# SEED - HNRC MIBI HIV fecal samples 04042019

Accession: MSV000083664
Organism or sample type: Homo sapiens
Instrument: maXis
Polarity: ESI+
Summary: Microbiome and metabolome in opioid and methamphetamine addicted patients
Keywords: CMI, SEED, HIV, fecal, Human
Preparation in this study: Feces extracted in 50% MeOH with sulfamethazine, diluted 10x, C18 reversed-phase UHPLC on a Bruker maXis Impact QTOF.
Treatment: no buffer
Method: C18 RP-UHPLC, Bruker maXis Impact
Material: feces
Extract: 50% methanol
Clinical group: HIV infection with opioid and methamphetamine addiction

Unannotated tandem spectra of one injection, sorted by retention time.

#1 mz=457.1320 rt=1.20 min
#Product m/z | norm. int.
295.0858 | 17
455.1122 | 5
457.1325 | 100

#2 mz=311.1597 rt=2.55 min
#Product m/z | norm. int.
101.0593 | 4
112.0418 | 5
129.0689 | 2
129.1034 | 3
136.0368 | 2
149.0712 | 3
158.0940 | 3
193.0985 | 30
194.0982 | 2
208.0948 | 3
209.1251 | 4
211.1066 | 26
212.0911 | 3
212.1128 | 4
236.0911 | 6
250.1091 | 3
278.1009 | 4
293.1510 | 10
309.1861 | 3
311.1614 | 100

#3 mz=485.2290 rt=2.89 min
#Product m/z | norm. int.
136.0754 | 14
173.1301 | 7
180.1018 | 55
181.1096 | 22
182.1149 | 23
244.1354 | 9
257.1643 | 9
271.1836 | 8
290.1722 | 7
294.1467 | 15
295.1564 | 43
296.1647 | 15
298.1438 | 16
316.1785 | 14
317.1838 | 11
329.1851 | 7
350.2025 | 9
351.2081 | 8
363.2062 | 20
408.2094 | 16
423.2279 | 100
424.2299 | 24

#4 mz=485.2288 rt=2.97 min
#Product m/z | norm. int.
180.1030 | 35
181.1096 | 15
182.1171 | 13
244.1339 | 10
257.1646 | 7
294.1488 | 17
295.1555 | 35
296.1620 | 14
298.1460 | 10
305.1862 | 8
316.1783 | 12
317.1874 | 15
329.1873 | 6
350.1996 | 16
363.2068 | 20
408.2031 | 15
409.2079 | 7
421.2106 | 9
423.2279 | 100
424.2326 | 27
439.2215 | 8
467.2182 | 11

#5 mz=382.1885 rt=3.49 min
#Product m/z | norm. int.
87.0435 | 2
89.0597 | 3
99.0444 | 4
111.0427 | 3
157.1015 | 2
177.1129 | 3
182.0802 | 2
189.0452 | 2
219.1173 | 3
287.1556 | 3
303.1382 | 3
347.1699 | 3
349.1783 | 4
379.1764 | 4
379.6835 | 2
382.1880 | 100

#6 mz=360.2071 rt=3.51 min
#Product m/z | norm. int.
83.0504 | 27
86.0975 | 100
89.0593 | 22
111.0467 | 33
126.0899 | 28
199.1808 | 45
215.1812 | 32
223.1517 | 37
259.1688 | 23
261.1829 | 26
300.1664 | 24
337.1664 | 22

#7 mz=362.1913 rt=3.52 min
#Product m/z | norm. int.
89.0604 | 20
93.0714 | 13
133.0873 | 17
137.0608 | 14
148.0782 | 13
184.0817 | 12
220.1335 | 13
227.1209 | 15
277.0997 | 14
287.1624 | 12
344.1243 | 12
362.1892 | 100

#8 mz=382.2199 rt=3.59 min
#Product m/z | norm. int.
133.0883 | 84
144.0745 | 74
174.0739 | 63
218.0977 | 75
233.0676 | 64
272.1148 | 73
335.0577 | 63
349.0703 | 87
359.1753 | 100
365.1556 | 77
380.2330 | 75

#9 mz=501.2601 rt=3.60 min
#Product m/z | norm. int.
86.0965 | 6
89.0584 | 6
111.0435 | 5
120.0806 | 5
133.0868 | 7
173.0808 | 4
175.1198 | 4
197.1302 | 4
201.1229 | 4
217.1024 | 5
305.1561 | 6
316.1242 | 4
343.0894 | 4
349.1810 | 4
357.1725 | 4
393.2115 | 4
484.1717 | 4
498.2475 | 10
498.7533 | 12
499.2288 | 5
499.2870 | 6
501.2599 | 100

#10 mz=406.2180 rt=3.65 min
#Product m/z | norm. int.
89.0595 | 9
120.0784 | 6
133.0839 | 7
146.0628 | 6
180.1064 | 6
196.0852 | 5
206.0834 | 5
245.1266 | 5
277.0969 | 5
404.2163 | 5
404.6896 | 5
406.2162 | 100

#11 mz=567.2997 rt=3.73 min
#Product m/z | norm. int.
87.0457 | 1
89.0594 | 3
111.0450 | 1
133.0869 | 3
137.0613 | 1
173.0825 | 1
177.1126 | 1
180.1023 | 2
199.0980 | 1
217.1051 | 1
261.1304 | 1
305.1581 | 2
349.1845 | 1
393.2069 | 2
394.2111 | 1
437.2387 | 2
542.2783 | 2
564.2910 | 12
564.7913 | 8
565.2941 | 3
565.7935 | 1
567.2979 | 100

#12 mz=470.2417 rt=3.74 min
#Product m/z | norm. int.
110.0715 | 2
180.1025 | 4
233.1036 | 10
245.1051 | 2
246.1129 | 2
247.1175 | 5
290.1609 | 9
316.1392 | 5
317.1472 | 3
335.1815 | 2
344.1686 | 3
345.1798 | 5
346.1849 | 2
347.1716 | 3
435.2190 | 2
437.2363 | 2
450.1832 | 2
467.2374 | 3
467.7321 | 4
468.1874 | 12
468.2453 | 3
470.2414 | 100

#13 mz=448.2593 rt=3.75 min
#Product m/z | norm. int.
120.0812 | 100
133.0860 | 73
180.0992 | 89
231.1298 | 59

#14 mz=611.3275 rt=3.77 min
#Product m/z | norm. int.
89.0596 | 3
133.0856 | 4
180.1030 | 4
181.1053 | 1
305.1597 | 1
344.1736 | 2
345.1826 | 10
346.1646 | 1
393.2099 | 3
437.2368 | 2
470.2648 | 17
471.2672 | 5
484.2496 | 2
486.2603 | 10
487.2619 | 4
567.7985 | 1
608.3184 | 7
608.8167 | 6
609.2618 | 1
609.3210 | 6
609.8231 | 1
611.3275 | 100

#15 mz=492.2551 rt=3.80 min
#Product m/z | norm. int.
86.0954 | 3
137.0615 | 3
166.0871 | 3
229.1539 | 4
247.1059 | 3
305.1788 | 3
318.1371 | 3
321.0955 | 3
370.1811 | 3
412.3244 | 4
489.2259 | 4
489.2546 | 5
490.2084 | 5
490.2428 | 4
492.2559 | 100

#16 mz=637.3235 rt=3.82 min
#Product m/z | norm. int.
271.1456 | 2
343.1663 | 32
344.1733 | 100
345.1776 | 21
346.1797 | 3
469.2578 | 21
470.2611 | 6
512.2385 | 14
513.2433 | 6
633.8383 | 21
634.3400 | 15
634.8432 | 5
635.3434 | 2
637.3238 | 40

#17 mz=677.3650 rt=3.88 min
#Product m/z | norm. int.
89.0619 | 2
133.0871 | 3
166.0877 | 1
177.1107 | 1
217.1043 | 1
261.1341 | 1
303.1375 | 1
305.1617 | 1
349.1821 | 1
393.2107 | 1
437.2345 | 2
481.2621 | 1
525.2928 | 1
569.3068 | 1
633.3273 | 1
633.8467 | 1
656.3473 | 1
674.3535 | 7
674.8550 | 6
675.3582 | 4
675.8621 | 2
677.3648 | 100

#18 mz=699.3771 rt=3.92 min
#Product m/z | norm. int.
89.0604 | 3
133.0855 | 4
173.0793 | 1
177.1098 | 1
180.1023 | 1
217.1049 | 1
303.1674 | 1
305.1577 | 1
349.1862 | 1
393.2070 | 1
437.2294 | 1
481.2644 | 2
525.2865 | 1
569.3172 | 1
655.3493 | 1
655.8473 | 2
677.3512 | 1
696.3657 | 10
696.8718 | 6
697.3691 | 5
697.8694 | 2
699.3774 | 100

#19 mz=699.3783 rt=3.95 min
#Product m/z | norm. int.
89.0597 | 2
111.0465 | 1
133.0854 | 3
155.0701 | 1
175.0981 | 1
177.1102 | 1
217.1047 | 1
261.1342 | 1
287.1486 | 1
305.1556 | 1
331.1722 | 1
349.1871 | 2
437.2349 | 1
481.2595 | 2
525.2900 | 1
696.3672 | 8
696.8717 | 6
697.3712 | 3
697.8760 | 1
699.3776 | 100

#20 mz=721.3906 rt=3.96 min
#Product m/z | norm. int.
87.0441 | 1
89.0610 | 4
120.0798 | 2
133.0854 | 10
137.0592 | 1
177.1087 | 2
180.1036 | 2
261.1526 | 1
303.1363 | 1
305.1544 | 1
393.2088 | 3
437.2401 | 3
473.2132 | 1
481.2612 | 2
525.2891 | 2
526.2895 | 1
677.3324 | 1
718.3816 | 9
718.8801 | 5
719.3831 | 4
719.8743 | 2
721.3907 | 100

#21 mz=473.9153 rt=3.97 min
#Product m/z | norm. int.
89.0616 | 33
128.0712 | 19
133.0891 | 20
156.1033 | 17
180.1013 | 38
233.0681 | 18
234.1013 | 17
277.0971 | 32
302.1596 | 16
365.1443 | 18
371.1694 | 16
437.2394 | 26
471.9153 | 17
472.2442 | 44
472.3410 | 18
473.9133 | 100

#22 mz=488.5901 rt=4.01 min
#Product m/z | norm. int.
86.0974 | 16
133.0854 | 18
168.0988 | 14
180.1015 | 76
181.1006 | 19
217.1060 | 22
251.0820 | 15
321.1225 | 15
345.1420 | 100
346.1544 | 20
347.1573 | 16
349.1799 | 24
372.2136 | 14
393.2061 | 20
437.2322 | 43
474.3546 | 31
481.2610 | 25
486.5850 | 27
486.9194 | 27
488.5881 | 94

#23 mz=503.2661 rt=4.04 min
#Product m/z | norm. int.
89.0606 | 13
126.0912 | 9
158.0995 | 11
180.1015 | 19
188.0730 | 8
211.0771 | 12
261.1298 | 13
305.1573 | 19
393.2065 | 14
437.2342 | 15
477.2488 | 9
481.2610 | 31
482.2544 | 9
501.2102 | 11
501.2584 | 25
501.5954 | 22
503.2662 | 100

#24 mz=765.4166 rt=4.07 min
#Product m/z | norm. int.
89.0602 | 3
133.0856 | 7
134.0912 | 1
177.1138 | 2
180.1001 | 1
261.1336 | 1
305.1573 | 2
331.1699 | 1
349.1865 | 1
393.2081 | 1
419.2262 | 1
437.2332 | 2
481.2604 | 1
482.2633 | 1
525.2857 | 1
569.3211 | 1
607.2874 | 1
613.3410 | 1
762.4072 | 6
762.9061 | 5
763.4120 | 2
765.4162 | 100

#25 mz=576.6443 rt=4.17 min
#Product m/z | norm. int.
89.0598 | 8
133.0843 | 8
261.1297 | 5
305.1618 | 7
349.1784 | 8
393.2187 | 9
423.2021 | 5
437.2364 | 15
468.2440 | 5
481.2675 | 16
523.2754 | 5
525.2905 | 16
569.3137 | 12
574.2853 | 5
574.6358 | 26
574.9720 | 12
576.6461 | 100

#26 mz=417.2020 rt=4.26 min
#Product m/z | norm. int.
108.0804 | 4
126.0919 | 10
134.0977 | 7
147.1143 | 4
150.0926 | 4
162.0902 | 4
180.1021 | 27
193.1108 | 9
204.1030 | 7
218.0805 | 9
219.0839 | 6
220.0955 | 6
232.0980 | 55
233.1049 | 5
246.1151 | 5
256.0992 | 4
264.1183 | 4
274.1076 | 8
291.1068 | 5
292.1179 | 100
293.1233 | 17
417.1994 | 8

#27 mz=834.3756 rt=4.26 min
#Product m/z | norm. int.
180.1023 | 100
181.1053 | 12
305.1872 | 14
306.1913 | 3
530.1943 | 21
531.2019 | 5
532.1980 | 2

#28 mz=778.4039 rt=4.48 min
#Product m/z | norm. int.
86.0969 | 7
226.1206 | 8
268.1346 | 10
273.1611 | 6
286.1437 | 36
287.1471 | 11
296.1278 | 15
303.1731 | 32
304.1776 | 13
343.1684 | 7
345.1857 | 7
393.2225 | 8
411.2287 | 50
412.2307 | 20
421.2149 | 11
470.2657 | 13
589.3033 | 8
595.3470 | 17
596.3639 | 14
653.3184 | 22
776.3773 | 14
778.3991 | 100

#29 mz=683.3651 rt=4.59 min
#Product m/z | norm. int.
126.0914 | 10
192.1027 | 4
194.1182 | 42
204.1013 | 19
220.0975 | 13
232.0965 | 5
248.0914 | 5
250.1057 | 7
266.1029 | 100
267.1061 | 14
268.1164 | 15
293.1852 | 7
303.1708 | 38
304.1743 | 6
319.2014 | 19
329.1871 | 5
333.1790 | 5
357.1813 | 5
391.1844 | 12
470.2675 | 6
595.3467 | 6
631.3457 | 5

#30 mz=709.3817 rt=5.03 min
#Product m/z | norm. int.
168.1034 | 10
180.0998 | 7
292.1191 | 100
293.1245 | 23
294.1235 | 5
345.1777 | 13
346.1873 | 6
417.2033 | 25
418.2055 | 10
470.2654 | 43
471.2614 | 14
595.3494 | 71
596.3517 | 33
597.3632 | 9

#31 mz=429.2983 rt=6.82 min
#Product m/z | norm. int.
121.0986 | 6
128.9575 | 5
147.1168 | 10
149.0951 | 12
159.1167 | 8
163.1466 | 8
173.1300 | 4
187.1484 | 5
189.1620 | 5
215.1800 | 6
271.2087 | 9
273.2225 | 6
427.3379 | 7
429.2969 | 100

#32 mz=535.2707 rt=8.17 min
#Product m/z | norm. int.
128.9529 | 4
242.8443 | 5
282.2805 | 6
463.2923 | 4
476.2601 | 9
507.2740 | 5
535.2712 | 100

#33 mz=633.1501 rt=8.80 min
#Product m/z | norm. int.
184.8917 | 2
223.0620 | 2
225.0593 | 2
281.0507 | 1
283.0552 | 1
284.8166 | 1
285.0103 | 1
301.0687 | 2
355.0717 | 2
356.0713 | 2
357.0688 | 3
358.0674 | 2
373.1028 | 1
633.1498 | 100

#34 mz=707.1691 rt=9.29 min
#Product m/z | norm. int.
184.8922 | 1
223.0656 | 1
281.0526 | 1
299.0668 | 1
342.7704 | 1
356.0714 | 1
357.0698 | 1
359.0276 | 1
707.1687 | 100

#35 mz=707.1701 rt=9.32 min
#Product m/z | norm. int.
184.8886 | 5
281.0565 | 4
355.0787 | 4
357.0757 | 5
707.1660 | 100

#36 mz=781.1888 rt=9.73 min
#Product m/z | norm. int.
223.0674 | 2
226.9536 | 1
284.8193 | 2
299.0615 | 1
300.0659 | 1
301.0639 | 1
341.0208 | 1
342.7732 | 2
343.0193 | 1
355.0714 | 3
356.0758 | 2
357.0702 | 2
358.0648 | 2
359.0329 | 1
372.0980 | 1
781.1881 | 100

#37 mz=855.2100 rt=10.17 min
#Product m/z | norm. int.
139.1510 | 4
216.9212 | 4
223.0727 | 4
267.0000 | 4
281.0493 | 4
299.0816 | 3
355.0692 | 13
356.0663 | 7
357.0652 | 5
358.0649 | 3
371.0887 | 3
372.1064 | 5
840.3429 | 3
855.2076 | 100

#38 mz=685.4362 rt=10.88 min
#Product m/z | norm. int.
685.4361 | 100

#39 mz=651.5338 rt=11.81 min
#Product m/z | norm. int.
226.9501 | 4
287.1959 | 68
288.1969 | 7
409.3007 | 3
649.4245 | 4
651.5309 | 100

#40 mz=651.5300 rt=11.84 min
#Product m/z | norm. int.
90.9794 | 7
158.9666 | 6
226.9538 | 7
287.1967 | 73
288.2007 | 11
409.3108 | 16
648.4327 | 5
651.5298 | 100
